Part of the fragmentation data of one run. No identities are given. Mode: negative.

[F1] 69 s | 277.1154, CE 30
strong (>30%): 70.0314 190.0869
medium (5-30%): 45.0351 61.9882 68.0131 118.0305 188.0754 203.0478
weak (<5%): 161.0585 189.0823

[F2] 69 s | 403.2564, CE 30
strong (>30%): 403.2607
medium (5-30%): 78.9607 89.0219 138.0559 141.0236 153.0317 235.0395
weak (<5%): 97.0299 124.0415 192.0413

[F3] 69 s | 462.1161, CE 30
strong (>30%): 148.0069
medium (5-30%): 70.0312 196.0354 265.2570 405.2729
weak (<5%): 61.9890 120.0119 140.0108 149.0055 401.2471

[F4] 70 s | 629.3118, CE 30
strong (>30%): 117.0178
medium (5-30%): 45.0354 89.0242 629.3068

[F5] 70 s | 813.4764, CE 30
strong (>30%): 813.4833
weak (<5%): 739.5076 739.5388 752.5491 753.5505 786.5223

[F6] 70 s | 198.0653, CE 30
strong (>30%): 41.9991 43.0185 65.0159 66.0001 94.0263 137.0341
medium (5-30%): 80.0156

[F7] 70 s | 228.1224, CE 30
strong (>30%): 96.9605
medium (5-30%): 97.9605
weak (<5%): 59.0138 79.9573 85.0275

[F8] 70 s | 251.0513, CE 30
strong (>30%): 61.9888

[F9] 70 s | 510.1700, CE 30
strong (>30%): 156.0664
medium (5-30%): 112.0165 124.0382 185.0451 230.1989 253.0917
weak (<5%): 170.0458 226.0685 236.0622 254.0980

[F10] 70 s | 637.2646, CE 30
strong (>30%): 593.2341
weak (<5%): 406.1658 593.2877

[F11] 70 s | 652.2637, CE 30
strong (>30%): 277.1192 652.2609
medium (5-30%): 227.0226 246.0759 276.0890 277.1603 402.1706 593.2367
weak (<5%): 215.1281 402.1879

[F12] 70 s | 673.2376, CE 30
strong (>30%): 593.2344
medium (5-30%): 397.1243 397.1408 415.1327 646.4452
weak (<5%): 156.0628 275.1949 593.1929 637.2842 646.4158

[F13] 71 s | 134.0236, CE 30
strong (>30%): 105.0253 134.0217

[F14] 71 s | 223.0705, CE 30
strong (>30%): 41.9993 43.0185 59.0175 65.9993 69.0336 83.0502 97.0289
medium (5-30%): 71.0110 80.9598 133.0431

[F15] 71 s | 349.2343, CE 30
strong (>30%): 61.9885
medium (5-30%): 57.9759 111.0832 248.9590 248.9784
weak (<5%): 69.0354 113.1008 135.0823 153.0921 159.0249

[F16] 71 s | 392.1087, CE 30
strong (>30%): 149.0351 177.0273 223.0716
medium (5-30%): 110.0239 112.0387 142.0500 182.0459
weak (<5%): 65.9992 106.0273 134.0233

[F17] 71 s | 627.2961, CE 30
strong (>30%): 117.0195 600.4137
medium (5-30%): 45.0372 89.0241 188.0542 253.0940 273.1751 392.2038 627.3018
weak (<5%): 261.0242

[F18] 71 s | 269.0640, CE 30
strong (>30%): 79.9573 80.9653 157.0750
medium (5-30%): 54.0346 65.9980 78.9176 129.0656 130.0651 237.0323
weak (<5%): 116.0500

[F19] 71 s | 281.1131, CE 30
strong (>30%): 59.0137 61.9887 124.0082 149.0072 153.0269 178.0205

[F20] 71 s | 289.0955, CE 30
strong (>30%): 45.0347 72.9931
medium (5-30%): 43.0185 89.0250 100.0027 117.0180

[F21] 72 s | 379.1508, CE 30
strong (>30%): 112.0400 129.0254 129.0580 141.0535 208.0578 261.0401
medium (5-30%): 59.0130 65.9999 86.0196 239.0452

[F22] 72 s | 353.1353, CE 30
strong (>30%): 174.0535 183.0559 234.0785
medium (5-30%): 112.0395 141.0446 162.0533 201.0677 216.0666 218.0449 261.0813

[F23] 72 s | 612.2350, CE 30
strong (>30%): 156.0654
weak (<5%): 143.0333

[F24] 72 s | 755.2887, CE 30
strong (>30%): 593.2394
medium (5-30%): 519.2723 521.2772
weak (<5%): 637.2692

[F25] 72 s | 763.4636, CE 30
strong (>30%): 763.4671

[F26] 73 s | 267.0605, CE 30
strong (>30%): 59.0132 61.9888 65.9967 96.9628 98.9534 98.9622 139.0381 149.0141
medium (5-30%): 66.0340 148.0342

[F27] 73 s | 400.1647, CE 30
strong (>30%): 124.0397 125.0455 138.0560 156.0665 157.0630 157.0692 181.0185 185.0604 348.2466
medium (5-30%): 166.0574

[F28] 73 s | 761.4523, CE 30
strong (>30%): 761.4514
weak (<5%): 122.9756

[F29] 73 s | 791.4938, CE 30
strong (>30%): 791.4985
weak (<5%): 717.5404 761.4480

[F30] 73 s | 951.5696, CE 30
strong (>30%): 951.5732
medium (5-30%): 791.4948 919.5450
weak (<5%): 613.2264 863.4801 863.5076 919.5933 948.4965

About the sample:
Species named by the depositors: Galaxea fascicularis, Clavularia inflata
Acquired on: ABI Sciex 6600 TripleTOF
Preparation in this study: Frozen holobiont ground, extracted with methanol/acetonitrile/water (2:2:1), dried, reconstituted in acetonitrile/water; HILIC (BEH Amide) LC-MS/MS on TripleTOF 6600, IDA, positive and negative modes.
Study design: Two symbiotic corals, the stony coral Galaxea fascicularis and the soft coral Clavularia inflata, were exposed to acute heat stress (33 °C for 72 h) or kept at 27 °C. Whole holobiont metabolomes were compared to identify lineage-specific thermal responses.
Run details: time: 72 h; treatment: heat stress (33 °C); material: whole coral holobiont; method: HILIC, negative mode
Data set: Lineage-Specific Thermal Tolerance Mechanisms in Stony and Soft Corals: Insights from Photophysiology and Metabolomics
